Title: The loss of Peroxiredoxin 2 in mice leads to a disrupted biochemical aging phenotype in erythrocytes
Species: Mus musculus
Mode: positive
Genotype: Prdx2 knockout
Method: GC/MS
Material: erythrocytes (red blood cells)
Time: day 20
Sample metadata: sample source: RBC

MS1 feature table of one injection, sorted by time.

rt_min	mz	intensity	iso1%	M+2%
12.89	148.1	6.9e4	-	-
12.90	146.3	1.1e5	-	-
12.90	342.2	6.3e4	-	-
12.91	132.6	7.6e4	-	-
12.91	117.1	6.8e4	-	-
12.92	96.2	8.5e4	-	-
12.93	191.2	9.0e4	-	-
12.93	67.0	6.3e4	-	-
12.93	66.2	6.9e4	-	-
12.94	299.1	8.9e4	-	-
12.94	93.1	6.7e4	-	-
12.95	95.2	8.8e4	-	-
12.96	148.1	9.9e4	-	-
12.98	205.3	7.5e4	-	-
12.98	280.4	6.4e4	-	-
12.99	72.3	1.3e5	-	-
12.99	193.2	8.9e4	-	-
13.00	117.0	6.3e4	-	-
13.01	57.1	6.5e4	-	-
13.01	265.1	6.4e4	-	-
13.01	95.2	9.9e4	-	-
13.01	74.2	9.1e4	-	-
13.02	96.1	1.0e5	-	-
13.02	283.2	7.2e4	-	-
13.02	299.1	1.2e5	29	-
13.02	133.3	6.4e4	-	-
13.04	86.2	7.2e4	-	-
13.05	206.4	1.3e5	-	-
13.06	116.5	7.6e4	-	-
13.06	86.0	7.2e4	-	-
13.07	119.1	2.1e5	-	-
13.07	331.5	1.8e5	-	-
13.07	65.2	8.1e4	-	-
13.07	149.1	8.0e4	-	-
13.07	332.4	7.3e4	-	-
13.07	71.2	3.1e5	-	-
13.07	104.1	2.5e5	-	-
13.07	90.2	2.3e5	-	-
13.07	69.1	1.8e5	-	-
13.07	76.9	1.5e5	-	-
